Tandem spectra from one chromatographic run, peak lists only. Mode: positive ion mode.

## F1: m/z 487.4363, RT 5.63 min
BIG PEAKS | 173.0198, 447.2505
MID-SIZE PEAKS | 448.2508, 449.2509
SMALL PEAKS | 145.1037, 153.0203, 161.1321, 174.0240, 175.0367, 181.8405, 209.1154, 211.0621, 213.1283, 230.8837, 245.1474, 248.0095, 257.0589, 265.1482, 289.1554, 297.2154, 314.2169, 323.1682, 334.8798, 345.2601, 358.8455, 361.2165, 365.0233, 367.0066, 420.1613, 426.1823, 448.3241, 449.3063, 450.2516, 465.2573, 473.2892

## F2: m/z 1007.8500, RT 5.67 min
BIG PEAKS | 175.0335, 226.9546, 255.2083, 265.0668, 299.1021, 313.0959, 335.2144, 339.2374, 363.9591, 401.2297, 455.2851, 463.2467, 527.3068, 559.2300, 575.2523, 594.2916, 622.4162, 671.2525, 687.2924, 690.3788, 748.0140, 798.6093, 888.2281, 893.5317, 897.7836, 911.3804, 925.6544, 926.1933, 926.9141, 927.0594, 929.9152, 964.0507, 991.6329, 1001.9357, 1003.5802, 1004.4944

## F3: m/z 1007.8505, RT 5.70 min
BIG PEAKS | 125.0933, 259.0692, 270.9829, 401.9402, 452.8352, 460.8775, 498.9414, 545.7708, 561.3033, 572.9935, 579.2835, 595.2327, 596.2249, 649.9335, 708.3815, 726.7219, 728.1656, 747.8575, 753.7240, 818.1566, 845.8138, 859.4501, 894.4019, 910.3791, 915.6219, 920.9642, 941.8843, 944.7873, 955.4285, 961.5839, 963.1012, 989.6306, 1003.6387

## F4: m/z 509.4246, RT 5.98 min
BIG PEAKS | 331.2828, 465.2977, 466.2976
MID-SIZE PEAKS | 110.9762, 123.0407, 139.1472, 141.0668, 239.2398, 250.9539, 257.2403, 304.9981, 313.2741, 315.2825, 327.1863, 332.2892, 359.1691, 407.2545, 420.1728, 420.7685, 460.7057, 467.3064, 467.3468, 487.2977, 491.3427, 497.7678, 506.9862, 507.2326, 507.3100
SMALL PEAKS | 235.0560, 335.2617, 341.1862, 401.2935, 438.1982, 447.3339, 465.9739, 468.3162

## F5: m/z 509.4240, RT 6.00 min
BIG PEAKS | 313.2732, 465.2944
MID-SIZE PEAKS | 95.0805, 193.0409, 211.2149, 214.9123, 221.0313, 239.2479, 251.0642, 331.2863, 332.9339, 361.1704, 371.2493, 377.0379, 391.8311, 422.0877, 459.5574, 462.2059, 464.2186, 466.3026, 471.2783, 487.2985, 487.8022, 488.3039, 490.2751, 493.7846, 501.7309, 506.2381, 507.1339, 507.3176
SMALL PEAKS | 161.1317, 351.1817, 371.1573, 402.9811, 489.2841, 491.7793

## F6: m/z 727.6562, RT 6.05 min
BIG PEAKS | 98.9730, 191.1107, 199.0897, 208.1207, 215.0700, 215.1050, 241.0705, 241.1138, 267.1605, 274.1394, 327.2307, 341.9255, 367.2960, 371.1576, 435.2460, 480.2736, 507.2732, 515.3043, 543.3276, 545.3377, 586.3681, 595.2187, 631.3539, 640.3351, 642.7593, 651.9175, 662.2153, 667.0218, 685.4472, 686.4312, 700.2587, 703.2738, 709.7421, 711.3665, 715.4042, 725.4183

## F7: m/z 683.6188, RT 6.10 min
BIG PEAKS | 189.0507, 189.0808, 199.1039, 222.0091, 232.0886, 235.1420, 259.1015, 260.8693, 315.1559, 326.1475, 341.1831, 344.0559, 382.1909, 384.1267, 388.1030, 409.1930, 461.2149, 487.3557, 495.2502, 497.2937, 502.3338, 519.3101, 523.2899, 533.2091, 559.3156, 617.7695, 626.3301, 676.3048

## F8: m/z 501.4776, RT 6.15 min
BIG PEAKS | 339.2915
MID-SIZE PEAKS | 122.1001, 133.1001, 143.0686, 151.1553, 159.0675, 183.0607, 186.0395, 188.1024, 199.0982, 199.1319, 202.0826, 219.0865, 233.0838, 247.2382, 251.1654, 265.2520, 266.2494, 279.1502, 299.1505, 318.9502, 339.3403, 340.2933, 362.9315, 367.2907, 368.8958, 391.2935, 399.1880, 417.0833, 423.3055, 427.3330, 447.3007, 466.3396, 467.2424, 473.7292, 483.3291

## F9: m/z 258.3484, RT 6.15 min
BIG PEAKS | 111.1168, 114.0408, 181.9854, 187.0532, 189.1627, 192.8808, 256.1216, 256.2618, 256.2942

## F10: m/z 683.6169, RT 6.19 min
BIG PEAKS | 111.0790, 133.1024, 232.0975, 249.1796, 255.1577, 261.1102, 265.1448, 289.2534, 317.0377, 331.2120, 362.9163, 385.2348, 399.8960, 432.2336, 435.2236, 443.2950, 444.9220, 490.2456, 502.3558, 522.2932, 524.9203, 546.1190, 546.2724, 557.2748, 598.3300, 601.3856, 602.3228, 604.2680, 625.4586, 631.3793, 638.9918, 659.6835, 664.4603, 666.4099, 676.3458, 680.4861

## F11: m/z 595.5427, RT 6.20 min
BIG PEAKS | 140.0690, 140.9748, 141.0882, 173.0832, 198.1111, 215.0818, 223.0924, 227.9571, 252.7320, 258.9060, 260.9398, 269.1809, 271.2448, 277.9314, 297.2127, 301.1469, 301.8997, 342.2201, 355.2097, 411.7890, 418.6777, 444.1584, 452.2295, 461.3600, 462.1125, 469.2402, 487.2236, 493.0737, 509.2742, 514.2888, 527.2844, 528.9260, 561.2557, 563.2090, 580.3323, 588.3263

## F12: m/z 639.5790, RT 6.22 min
BIG PEAKS | 139.0699, 173.0753, 193.0909, 193.1213, 199.0252, 215.1430, 217.1088, 286.9533, 289.2228, 301.1395, 321.3605, 323.9231, 325.1885, 335.1391, 350.1351, 361.1897, 387.2056, 403.7769, 419.2323, 509.0945, 548.2133, 553.2895, 554.2491, 573.1929, 575.3911, 595.1266, 599.3036, 611.3416, 612.3063, 619.4565, 624.2567, 637.3045

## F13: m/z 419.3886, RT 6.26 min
BIG PEAKS | 119.0824, 142.0540, 147.0634, 147.9939, 156.0750, 177.1087, 178.0978, 178.9619, 214.9998, 232.9225, 236.9207, 240.2431, 241.1383, 267.0367, 281.8992, 286.9496, 288.9180, 293.1441, 293.1953, 317.1081, 331.1138, 340.0110, 346.1325, 359.2520, 369.2240, 373.8725, 381.0629, 386.3012, 403.2915, 406.9332, 413.2297, 413.2999, 414.2997, 417.1377, 417.1802, 417.2411

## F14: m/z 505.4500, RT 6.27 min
BIG PEAKS | 76.0138, 133.0907, 134.9982, 151.0328, 151.1135, 155.0824, 161.1343, 181.0549, 200.1100, 225.1117, 229.0817, 243.1188, 248.1281, 262.1107, 288.1643, 289.1752, 306.9471, 319.1915, 329.2481, 331.2116, 349.2305, 375.0903, 413.2554, 427.7480, 440.6506, 443.3154, 445.2152, 455.2423, 457.2910, 462.3428, 468.2143, 477.2256, 484.2452, 487.2810, 502.5291, 503.3759

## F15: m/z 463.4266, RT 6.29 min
BIG PEAKS | 123.9785, 149.0170, 156.0752, 166.0463, 171.0682, 187.1512, 199.1039, 200.0934, 207.1146, 210.1294, 334.2610, 419.0892, 423.2538, 461.7491
MID-SIZE PEAKS | 195.0591, 220.9341, 291.0973, 299.2332, 380.1009, 380.1668, 386.7791, 397.1672, 397.2980, 406.2358, 423.2052, 424.2581, 429.1779, 441.2606, 442.2714, 445.2957, 446.3166, 460.1983

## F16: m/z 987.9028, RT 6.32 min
BIG PEAKS | 505.3126, 506.3173
SMALL PEAKS | 191.0338, 191.1824, 240.2034, 242.9249, 289.1712, 333.0833, 402.0756, 414.2275, 436.1436, 439.1823, 486.9251, 504.2398, 505.4692, 506.4897, 507.3219, 511.4816, 541.3432, 542.3381, 690.8032, 873.2186, 971.4117

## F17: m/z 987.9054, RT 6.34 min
BIG PEAKS | 505.3124
MID-SIZE PEAKS | 506.3137
SMALL PEAKS | 248.2160, 270.9956, 282.0665, 289.1870, 299.0780, 319.9671, 356.3315, 368.8649, 413.1829, 418.2581, 443.3072, 444.3132, 449.2720, 452.2206, 461.3315, 473.3868, 505.3747, 507.3209, 541.3522, 565.2977, 655.2493, 690.2900, 690.7397, 826.4344, 827.0580, 855.8766, 857.4607, 905.5211, 906.5093, 926.1450, 943.9724, 944.5594, 985.2147, 985.5394

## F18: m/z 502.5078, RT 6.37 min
BIG PEAKS | 137.0522, 145.1012, 155.0750, 165.0886, 177.1648, 191.1438, 193.1158, 198.0131, 205.2032, 265.2549, 273.2179, 295.8660, 307.1835, 311.1907, 317.1404, 329.2414, 331.2350, 333.1994, 337.2104, 339.2926, 359.2045, 371.2843, 373.2038, 380.1667, 415.2890, 421.7082, 432.2791, 443.3101, 447.3133, 448.3057, 453.2625, 485.3458, 486.3772, 487.3105, 487.3597, 488.3178

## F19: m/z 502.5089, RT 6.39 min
BIG PEAKS | 359.2005, 485.3416, 486.3502
MID-SIZE PEAKS | 107.9637, 133.0862, 163.1156, 177.1035, 177.1326, 181.0476, 184.1039, 191.1024, 191.1409, 205.0491, 216.9122, 249.2175, 253.0482, 254.0970, 257.2404, 290.1811, 291.2221, 292.2291, 307.1919, 312.2192, 335.2581, 339.1824, 339.2887, 360.2070, 372.8231, 397.3055, 421.1401, 430.2251, 439.0192, 443.3169, 473.2482, 483.2783, 487.3734

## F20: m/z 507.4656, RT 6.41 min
BIG PEAKS | 505.3138
MID-SIZE PEAKS | 127.0365, 381.2012, 421.2218
SMALL PEAKS | 155.0665, 171.0740, 175.1495, 181.0551, 187.1457, 218.0862, 232.0954, 244.1264, 245.1036, 259.1120, 271.1464, 274.9176, 287.0713, 295.1853, 303.8943, 315.1429, 319.1812, 321.2392, 323.0284, 333.2102, 408.1789, 427.0944, 444.2967, 461.7916, 463.4607, 470.2837, 476.7568, 481.2642, 483.7424, 486.2006, 487.2937, 505.2587

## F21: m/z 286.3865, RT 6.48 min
BIG PEAKS | 284.3279
MID-SIZE PEAKS | 78.0925, 123.1005, 135.1188, 151.1065, 158.9823, 159.1328, 169.1038, 175.9881, 177.0799, 182.8939, 191.0477, 209.1528, 226.0506, 241.0647, 245.0852, 258.0872, 268.3004, 269.2235, 269.3117

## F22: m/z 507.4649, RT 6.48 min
BIG PEAKS | 505.3130
MID-SIZE PEAKS | 123.1137, 133.1002, 154.0238, 163.1159, 171.0592, 174.0322, 174.1924, 188.0943, 198.0189, 235.0932, 239.0761, 245.0696, 249.1358, 270.2170, 308.9940, 320.8474, 350.2137, 351.2011, 373.2580, 394.9854, 425.3531, 437.2283, 437.7243, 446.1991, 450.7838, 451.1641, 452.2213, 463.7354, 464.2282, 467.2298, 467.2643, 469.2876, 487.2899, 504.6064, 504.8568

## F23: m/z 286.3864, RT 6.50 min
BIG PEAKS | 284.3309
MID-SIZE PEAKS | 129.0862, 130.0692, 143.0880, 162.9764, 170.1848, 185.1237, 188.8786, 200.1613, 215.0531, 229.1850, 233.8504, 242.1165, 244.1301, 247.0832, 265.0255, 268.3004, 269.2280, 269.2990, 270.2286, 284.2962

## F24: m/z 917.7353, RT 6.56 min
BIG PEAKS | 189.0861, 192.9886, 226.9473, 270.9794, 273.0667, 273.2278, 313.2687, 325.2173, 335.2693, 336.2137, 355.1534, 370.1006, 425.1845, 511.1800, 539.2310, 549.2825, 567.1069, 601.8054, 612.8531, 622.2878, 667.3204, 677.9821, 700.9387, 708.4445, 731.3901, 789.9875, 805.2083, 813.3878, 826.3551, 826.7155, 828.2437, 841.1957, 849.1439, 862.4913, 863.9294, 871.3613

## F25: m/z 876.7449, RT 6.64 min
BIG PEAKS | 171.1149, 226.9517, 257.2258, 423.2254, 681.3418, 682.3483, 683.3569, 766.3964, 791.4559, 792.4529, 793.4469
MID-SIZE PEAKS | 135.1209, 147.9917, 155.1022, 173.1328, 189.0915, 201.1604, 294.2527, 313.2791, 333.2538, 345.1267, 412.1765, 441.2611, 461.8043, 474.9251, 497.3021, 499.2520, 507.2778, 535.2045, 539.2446, 666.3643, 771.4158, 778.4504, 804.2483, 816.8470, 829.7844

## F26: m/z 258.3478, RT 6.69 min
BIG PEAKS | 101.9468, 133.1002, 137.0919, 139.1053, 152.1503, 203.9454, 218.0952, 219.9239, 220.0803, 237.7428, 256.1569, 256.1888, 256.2556, 256.2949

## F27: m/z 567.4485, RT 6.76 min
BIG PEAKS | 156.0596, 226.9504, 360.1739, 362.9209, 367.2608, 368.2584, 368.3272, 399.2960, 400.2805, 403.0263, 415.7562, 422.2502, 436.2480, 448.7460, 466.2286, 479.2370, 482.2434, 493.2633, 498.8351, 499.3568, 499.6977, 499.8534, 499.8845, 508.2787, 509.8141, 510.3265, 510.8165, 524.6385, 527.2952, 538.3312, 565.3748
MID-SIZE PEAKS | 228.9319, 274.2521, 312.2487, 407.2320, 558.3472

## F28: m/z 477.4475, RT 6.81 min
BIG PEAKS | 101.0026, 150.9084, 151.1040, 165.1297, 173.0761, 177.1064, 191.0256, 199.0955, 201.0403, 206.0736, 231.0258, 250.0568, 271.1270, 271.1729, 283.2009, 287.2502, 313.2618, 347.0927, 359.2074, 371.8216, 377.1893, 411.6923, 427.1811, 448.7160, 449.2768, 454.1656, 454.2589, 457.2961, 461.3474, 464.3177, 473.1407, 475.2249, 475.2726, 475.3059

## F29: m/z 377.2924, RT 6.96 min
BIG PEAKS | 309.2032
MID-SIZE PEAKS | 310.2065
SMALL PEAKS | 120.0792, 169.0546, 187.0451, 188.0779, 202.0685, 221.1530, 247.0746, 277.8055, 280.9917, 285.1866, 288.1006, 293.0969, 302.1557, 309.1303, 310.3279, 311.2028, 312.9589, 327.1363, 350.2246, 353.8834, 359.2035, 375.1264, 375.2537

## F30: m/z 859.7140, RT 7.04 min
BIG PEAKS | 537.2610, 633.3253, 659.3375, 857.4716
MID-SIZE PEAKS | 197.1012, 275.2309, 291.1717, 299.0677, 305.9093, 327.2152, 343.1407, 351.0999, 358.0200, 361.2047, 383.9351, 399.2447, 458.2406, 473.2829, 517.2803, 550.3021, 551.3109, 582.2700, 613.9762, 660.3348, 660.3935, 666.4396, 671.3248, 676.3246, 699.3878, 713.3869, 714.3401, 715.3666, 727.3605, 778.5112, 795.4183, 810.9487

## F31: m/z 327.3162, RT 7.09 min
BIG PEAKS | 119.0840, 171.0085, 211.0738, 220.9372, 280.0988, 285.2782, 286.3122, 294.1678, 325.2133
MID-SIZE PEAKS | 201.1279, 235.1452, 268.2679, 325.1759

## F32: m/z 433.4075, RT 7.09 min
BIG PEAKS | 112.9852, 136.1338, 138.0442, 161.1347, 165.1374, 194.0712, 226.9458, 243.1143, 245.0572, 285.1230, 288.9323, 292.9337, 309.2026, 311.2964, 322.2604, 325.1279, 331.1353, 332.1800, 333.1853, 337.1669, 340.1989, 341.1024, 354.9700, 355.1500, 359.2264, 365.1223, 385.1571, 389.8849, 391.1747, 415.2449, 424.2131, 424.7173, 427.2307, 430.3898, 431.2345, 431.3726

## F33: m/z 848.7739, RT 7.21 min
BIG PEAKS | 109.1000, 141.1239, 158.9649, 167.1380, 193.1189, 309.0818, 313.1425, 355.2815, 363.2126, 385.2433, 388.1466, 390.9074, 391.3206, 401.2308, 425.1853, 429.1208, 443.1826, 529.3663, 565.2329, 572.3892, 641.1526, 645.4368, 671.4171, 675.3590, 683.4498, 684.7619, 696.0754, 711.0750, 712.9067, 790.4787, 803.7958, 831.5411, 844.4908, 845.4990, 846.5066, 846.5670

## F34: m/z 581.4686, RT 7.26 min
BIG PEAKS | 135.0076, 161.1319, 175.0705, 203.1475, 223.1072, 231.0226, 245.1160, 248.9596, 307.1218, 310.9134, 321.1571, 358.2423, 380.3860, 387.0411, 408.2432, 421.2244, 421.2522, 422.2527, 447.8983, 466.8638, 494.2602, 495.2639, 506.3148, 511.2023, 525.3148, 535.7802, 542.2892, 553.2805, 554.3474, 558.7223, 561.2508, 561.7318, 578.7801, 579.3557

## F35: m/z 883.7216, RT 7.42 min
BIG PEAKS | 131.0694, 158.9746, 185.1474, 188.0751, 257.2238, 259.0757, 277.1392, 301.0947, 311.2574, 357.1548, 411.2037, 481.1595, 481.2052, 486.2402, 496.3088, 549.2592, 587.2119, 590.2903, 592.3292, 603.2975, 607.2526, 607.3074, 607.3534, 620.3187, 624.3294, 627.3659, 631.2783, 645.3203, 725.3917, 754.3804, 760.5288, 822.4623, 869.4592, 880.5057, 881.4850, 881.5228

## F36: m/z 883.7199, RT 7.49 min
BIG PEAKS | 129.0586, 161.1322, 170.0860, 182.1010, 223.0303, 226.9502, 273.2111, 301.0844, 341.1282, 347.1559, 360.1096, 385.1681, 397.2151, 401.1492, 406.1961, 423.1947, 469.2150, 472.2845, 507.3011, 523.2629, 606.3265, 607.2316, 609.2873, 683.3871, 685.3597, 686.3582, 688.3793, 739.3553, 797.4451, 837.4339, 839.4553, 841.4532, 849.4725, 866.4765, 867.4886, 881.5433

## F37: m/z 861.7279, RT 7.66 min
BIG PEAKS | 133.9831, 135.0007, 185.0421, 217.0737, 225.1657, 271.2120, 273.2214, 289.1112, 290.1678, 293.2229, 315.1133, 341.2637, 361.2466, 369.1480, 387.1273, 414.2233, 431.1546, 455.1454, 491.3565, 553.2145, 554.2820, 556.2701, 569.2537, 583.3369, 587.2720, 589.2968, 608.4376, 645.3199, 729.6154, 811.3630, 833.5089, 844.5057, 845.5217, 858.4813, 859.4818, 859.5290

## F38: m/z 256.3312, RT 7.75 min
BIG PEAKS | 102.0894, 103.0749, 111.0812, 153.1286, 187.9442, 189.1605, 195.9132, 207.0945, 215.8997, 217.1558, 237.1784, 254.1448

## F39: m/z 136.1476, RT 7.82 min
BIG PEAKS | 121.0899
MID-SIZE PEAKS | 107.0662, 108.0775, 116.1088, 120.0376, 120.0812, 122.0858

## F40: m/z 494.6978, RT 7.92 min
BIG PEAKS | 211.1225, 215.1692, 256.3094, 265.1381, 267.2190, 271.3134, 288.9148, 331.1683, 342.1797, 343.1849, 356.0123, 356.8989, 359.2258, 428.9384, 433.2266, 436.6959, 437.3573, 450.1792, 455.3233, 477.2868, 480.7489, 492.3003, 492.3653, 492.8082

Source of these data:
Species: Cyanobacteria
Acquired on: maXis
Preparation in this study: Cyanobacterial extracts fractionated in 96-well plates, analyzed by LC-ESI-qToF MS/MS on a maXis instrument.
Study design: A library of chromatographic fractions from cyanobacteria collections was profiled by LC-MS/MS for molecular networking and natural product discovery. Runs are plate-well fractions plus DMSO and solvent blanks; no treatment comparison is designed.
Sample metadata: method: LC-ESI-qToF MS/MS, maXis
Project: Cyanobacteria
Repository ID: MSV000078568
